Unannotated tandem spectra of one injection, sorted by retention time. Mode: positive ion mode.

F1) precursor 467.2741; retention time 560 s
(449.398,999); (450.262,140); (411.236,125); (422.436,104); (407.333,102); (404.232,98); (409.255,78); (431.359,71); (421.422,66); (185.090,56); (267.172,50); (458.854,47); (321.186,43); (313.296,41)

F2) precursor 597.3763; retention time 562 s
(541.244,999); (579.312,899); (552.382,514); (534.387,391); (540.217,328); (369.808,295); (325.375,289); (539.330,288); (580.269,281); (454.415,281); (553.158,255); (505.399,189); (354.997,178); (465.362,161)

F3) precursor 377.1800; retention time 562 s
(321.114,999); (377.177,685); (320.111,431); (265.051,366); (264.049,272); (263.045,93); (319.107,38)

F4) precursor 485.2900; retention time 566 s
(485.291,999); (468.207,871); (396.278,494); (429.197,313); (467.251,261); (359.162,142); (422.337,142); (440.370,75); (404.309,72); (291.216,60); (395.353,49); (425.163,45); (123.165,43); (339.383,36)

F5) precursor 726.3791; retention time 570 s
(708.604,999); (628.672,629); (709.773,371); (634.194,357); (666.387,348); (690.327,256); (596.407,246); (541.479,237); (564.886,228); (668.510,214); (688.388,203); (413.936,199); (722.093,171); (662.753,153)

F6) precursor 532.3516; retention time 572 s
(375.170,999); (431.233,800); (487.295,272); (319.108,44); (532.352,44)

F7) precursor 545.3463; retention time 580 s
(453.120,999); (489.458,614); (528.359,390); (471.134,340); (500.114,280); (417.499,250); (454.205,249); (297.234,218); (307.016,203); (351.406,142); (238.062,130); (527.083,118); (214.880,106); (181.131,68)

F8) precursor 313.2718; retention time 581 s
(204.990,999); (257.201,929); (239.130,910); (295.194,583); (253.084,453); (271.077,372); (109.137,366); (148.965,242); (97.081,203); (137.074,200); (83.089,179); (81.111,164); (183.070,150); (281.269,141)

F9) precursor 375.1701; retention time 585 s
(319.108,999); (375.170,511); (263.045,484)

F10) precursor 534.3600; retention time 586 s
(377.176,999); (433.239,966); (376.174,878); (489.302,494); (432.236,385); (375.167,176); (534.356,59); (488.297,53); (263.039,40); (321.111,35); (195.002,31); (316.814,31); (253.311,30)

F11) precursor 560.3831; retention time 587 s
(487.269,999); (542.442,595); (515.274,501); (543.375,423); (500.437,339); (461.315,283); (525.290,221); (468.183,185); (518.247,172); (479.418,169); (445.972,160); (516.300,158); (382.297,126); (343.323,115)

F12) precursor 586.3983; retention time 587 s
(487.314,999); (569.484,301); (568.122,165); (526.395,144); (541.410,133); (431.364,132); (362.331,114); (523.417,92); (545.281,62); (505.499,41); (415.047,37); (463.383,37); (497.472,31)

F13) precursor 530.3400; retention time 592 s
(467.268,999); (485.280,795); (449.299,348); (438.220,179); (512.374,105); (313.312,92); (359.191,55); (437.390,46); (486.290,39); (487.365,34)

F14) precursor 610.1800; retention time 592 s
(355.068,999); (285.008,350); (221.083,296); (299.060,191); (149.044,180); (281.049,158); (239.093,145); (400.982,119); (415.034,95); (418.993,77); (344.974,55); (266.997,49); (167.054,33)

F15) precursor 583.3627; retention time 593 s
(482.176,999); (426.113,323); (481.173,322); (425.111,263); (394.777,86); (123.901,70); (571.371,70); (139.179,69); (363.247,69); (112.051,68); (563.468,67); (498.258,66); (184.130,63); (370.009,62)

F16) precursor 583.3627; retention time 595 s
(482.179,999); (481.219,380); (527.075,330); (525.275,197); (565.364,195); (538.447,114); (523.260,110); (566.349,45); (491.324,36); (572.225,35); (483.231,35); (540.426,33); (195.072,33); (547.312,33)

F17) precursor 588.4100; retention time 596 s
(489.427,999); (570.419,792); (530.363,708); (543.269,681); (571.487,453); (531.372,375); (488.273,362); (507.774,359); (490.440,319); (532.414,305); (491.379,284); (529.452,264); (525.212,262); (526.122,211)

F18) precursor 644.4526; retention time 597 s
(600.339,999); (552.432,504); (627.477,374); (626.459,300); (464.290,255); (601.335,236); (581.432,167); (585.252,163); (599.326,156); (597.232,154); (459.358,106); (487.386,106); (463.342,100); (563.492,100)

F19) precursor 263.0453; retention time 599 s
(245.196,999); (217.268,201); (244.136,107); (183.074,107); (221.026,84); (149.152,75); (189.106,74); (205.189,68); (175.868,65); (206.161,65); (161.103,62); (175.098,59); (197.110,53); (193.784,48)

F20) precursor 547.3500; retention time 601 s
(405.313,999); (203.142,882); (106.050,719); (133.086,693); (375.157,440); (489.275,430); (165.090,425); (376.171,409); (380.742,396); (220.282,393); (359.379,385); (109.941,383); (199.097,371); (306.174,359)

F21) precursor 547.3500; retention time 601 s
(502.247,999); (530.421,748); (529.305,629); (362.339,251); (487.367,215); (488.363,96); (489.419,73); (455.330,68); (405.389,44); (442.470,36); (449.325,31); (515.244,31)

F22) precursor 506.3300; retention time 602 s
(377.176,999); (376.173,771); (433.238,458); (432.237,183); (321.114,97); (375.170,94); (489.299,90); (320.110,71); (100.112,33)

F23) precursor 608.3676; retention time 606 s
(590.500,999); (591.458,701); (516.288,447); (563.382,413); (510.445,392); (548.286,291); (602.160,229); (545.347,223); (337.292,217); (550.519,216); (549.448,206); (478.404,199); (565.191,176); (509.235,174)

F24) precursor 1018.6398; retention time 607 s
(532.312,999); (531.377,644); (878.506,422); (1000.553,290); (933.086,248); (848.281,200); (931.688,188); (960.536,184); (982.412,176); (1001.323,148); (688.331,128); (758.719,124); (976.730,112); (871.669,105)

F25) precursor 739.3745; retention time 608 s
(721.336,999); (722.610,770); (554.403,724); (679.432,432); (647.308,397); (529.308,361); (457.177,273); (545.470,230); (652.312,226); (707.594,219); (426.241,200); (618.282,190); (627.476,160); (651.599,156)

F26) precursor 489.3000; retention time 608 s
(377.176,999); (376.173,596); (433.239,274); (320.112,109); (375.171,97); (321.113,85); (176.991,76); (432.235,74)

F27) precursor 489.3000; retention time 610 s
(433.197,999); (432.248,300); (377.138,126); (376.153,79); (433.966,38)

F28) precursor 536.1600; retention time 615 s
(299.060,999); (281.050,720); (415.035,591); (149.044,463); (476.873,137); (359.027,136); (344.973,107); (491.310,102); (434.242,101); (435.245,93); (221.085,91); (503.121,88); (379.190,86); (115.952,77)

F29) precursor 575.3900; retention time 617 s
(530.379,999); (557.424,767); (490.272,717); (488.383,617); (517.285,352); (487.395,310); (558.419,223); (390.365,192); (531.369,190); (529.362,185); (533.408,176); (433.163,159); (501.366,129); (431.217,128)

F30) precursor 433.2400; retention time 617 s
(98.984,999); (377.177,390); (210.949,256); (208.952,174); (376.173,126); (321.114,94); (320.111,70); (320.918,37)

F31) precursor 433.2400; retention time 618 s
(377.221,999); (376.207,300); (320.902,141); (322.917,78); (415.361,52); (378.077,32)

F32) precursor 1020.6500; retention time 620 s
(533.245,999); (532.410,872); (1002.567,751); (736.318,715); (621.439,636); (531.496,599); (933.690,570); (934.374,553); (834.792,546); (936.066,539); (628.370,472); (754.105,455); (589.667,431); (834.108,419)

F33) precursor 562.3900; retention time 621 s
(487.301,999); (517.373,644); (544.205,194); (545.359,146); (553.678,103); (504.291,98); (499.369,92); (449.190,91); (475.019,79); (431.176,73); (433.331,63); (546.195,59); (489.376,54); (324.912,53)

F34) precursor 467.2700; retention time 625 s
(449.315,999); (450.331,298); (422.422,155); (184.054,146); (407.246,140); (431.282,122); (411.176,104); (421.138,78); (458.841,76); (404.177,65); (423.332,58); (155.071,51); (391.309,51); (405.154,49)

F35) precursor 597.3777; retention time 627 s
(579.321,999); (552.354,568); (580.121,294); (588.859,247); (357.147,223); (541.228,216); (534.429,204); (554.754,193); (499.445,175); (426.393,172); (435.274,165); (537.373,160); (491.407,140); (586.635,129)

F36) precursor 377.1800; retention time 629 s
(321.113,999); (377.177,711); (320.111,335); (265.051,289); (264.048,242); (263.044,59)

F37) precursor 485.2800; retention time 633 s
(429.203,999); (467.357,420); (359.287,345); (422.272,193); (468.331,191); (440.264,157); (449.143,128); (477.251,84); (380.362,84); (422.877,76); (382.203,73); (392.859,70); (441.341,66); (291.018,61)

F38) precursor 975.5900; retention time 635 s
(488.341,999); (487.433,493); (489.380,490); (375.321,441); (376.215,433); (432.291,346); (431.263,276); (433.209,163); (377.261,144); (319.165,96); (320.196,88); (957.519,70); (264.051,64); (945.400,49)

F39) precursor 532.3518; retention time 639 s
(375.170,999); (431.232,754); (487.295,255); (319.108,41); (532.353,39)

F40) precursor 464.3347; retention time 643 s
(464.339,999); (408.147,619); (447.156,224); (243.120,117); (298.084,111); (446.260,105); (297.196,91); (419.343,84); (387.261,52); (145.055,39); (217.156,34); (257.189,33); (219.119,32); (261.242,32)

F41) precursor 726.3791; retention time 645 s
(708.428,999); (664.642,886); (605.525,473); (628.613,431); (632.532,416); (585.570,396); (690.447,393); (532.345,386); (658.843,379); (668.479,346); (462.076,269); (634.330,260); (611.866,242); (652.487,234)

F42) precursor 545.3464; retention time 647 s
(527.356,999); (471.289,914); (453.264,642); (526.352,486); (369.218,464); (528.494,441); (513.496,397); (215.125,368); (502.556,298); (376.387,232); (501.363,212); (486.381,211); (456.180,202); (387.279,167)

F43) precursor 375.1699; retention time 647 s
(319.108,999); (375.170,506); (263.045,481)

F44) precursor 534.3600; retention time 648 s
(377.176,999); (433.238,986); (376.174,782); (489.301,499); (432.236,469); (375.169,198); (195.001,118); (534.360,84); (488.298,56); (340.294,43); (431.221,32)

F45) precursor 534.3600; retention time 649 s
(489.292,999); (488.356,291); (433.255,184); (432.257,100); (489.994,53)

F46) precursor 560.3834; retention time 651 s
(542.346,999); (543.379,911); (497.333,750); (515.304,656); (516.237,360); (479.399,322); (430.348,305); (500.432,291); (467.371,241); (546.373,210); (459.120,194); (525.349,180); (439.158,177); (462.396,173)

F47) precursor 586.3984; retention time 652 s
(569.443,999); (487.346,311); (568.422,195); (435.389,178); (523.355,151); (541.387,108); (493.462,66); (505.669,65); (399.334,64); (526.505,51); (245.226,50); (513.233,43); (482.035,43); (555.999,40)

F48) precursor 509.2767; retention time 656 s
(491.353,999); (453.324,578); (490.358,460); (464.331,364); (195.046,324); (416.287,256); (417.275,211); (449.149,169); (454.292,137); (463.512,137); (492.319,130); (196.939,127); (196.029,110); (415.308,98)

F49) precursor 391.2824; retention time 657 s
(148.924,999); (279.102,999); (113.067,355); (166.937,231); (261.160,215); (71.101,146); (373.198,81)

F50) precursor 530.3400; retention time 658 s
(313.272,999); (438.205,767); (198.973,443); (437.201,125); (135.080,97); (199.976,70); (155.010,60); (449.261,55); (133.085,52); (359.205,43); (512.243,42); (100.111,42)

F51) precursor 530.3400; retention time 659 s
(467.255,999); (485.265,875); (449.254,356); (438.237,233); (512.266,78); (313.245,65); (437.285,51); (359.155,40); (198.872,34)

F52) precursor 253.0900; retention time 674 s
(235.113,999); (210.967,322); (194.969,250); (217.101,141); (193.060,107); (207.263,84); (197.055,67); (151.084,61); (123.101,49); (177.039,45); (225.139,44); (111.086,37); (165.196,31)

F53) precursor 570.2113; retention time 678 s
(552.256,999); (553.352,835); (385.230,533); (449.175,240); (525.290,214); (465.340,201); (311.212,129); (507.392,120); (561.811,60); (293.229,53); (483.278,43); (391.330,34); (554.232,30)

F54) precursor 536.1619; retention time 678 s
(299.060,999); (281.050,746); (149.044,548); (415.035,473); (344.975,213); (359.027,158); (221.083,127); (167.055,118); (223.062,96); (341.016,94); (326.964,65); (147.065,46); (239.094,46); (225.042,36)

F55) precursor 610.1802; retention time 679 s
(355.068,999); (285.008,295); (221.083,282); (299.060,173); (281.050,158); (149.044,147); (239.094,118); (400.982,109); (415.035,95); (418.993,67); (344.974,44); (266.997,39); (167.055,31); (225.042,31)

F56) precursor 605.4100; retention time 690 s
(547.345,999); (546.342,187); (265.163,129); (560.409,126); (542.276,82); (587.386,66); (588.482,38); (267.137,35)

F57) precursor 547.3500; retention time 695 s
(530.416,999); (529.304,465); (502.318,340); (362.353,155); (487.272,74); (484.228,63); (489.358,58); (488.212,47); (538.507,46); (515.239,39); (511.147,35); (442.359,33); (405.423,31)

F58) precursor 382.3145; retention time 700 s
(103.058,999); (337.362,672); (175.074,540); (364.247,424); (365.346,109); (322.164,84); (308.277,56); (319.273,51); (324.285,48); (347.179,47); (338.341,41); (336.757,38); (346.043,37); (340.298,35)

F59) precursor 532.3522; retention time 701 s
(375.170,999); (431.233,747); (487.295,261); (532.353,50); (319.108,48)

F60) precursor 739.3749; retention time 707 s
(721.595,999); (663.371,736); (641.506,710); (678.746,645); (665.261,622); (554.594,541); (652.324,532); (722.333,428); (694.709,341); (572.311,338); (703.202,338); (621.872,335); (681.630,316); (658.540,314)

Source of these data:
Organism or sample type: Mus musculus
MS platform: LTQ Orbitrap Velos
Study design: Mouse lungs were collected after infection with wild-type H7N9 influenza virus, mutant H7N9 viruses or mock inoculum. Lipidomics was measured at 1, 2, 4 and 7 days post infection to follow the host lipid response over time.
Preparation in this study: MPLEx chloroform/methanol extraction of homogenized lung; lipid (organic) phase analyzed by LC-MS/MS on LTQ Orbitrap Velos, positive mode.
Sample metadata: method: lipidomics LC-MS/MS positive mode, LTQ Orbitrap Velos; time: 4 days; material: lung
Study: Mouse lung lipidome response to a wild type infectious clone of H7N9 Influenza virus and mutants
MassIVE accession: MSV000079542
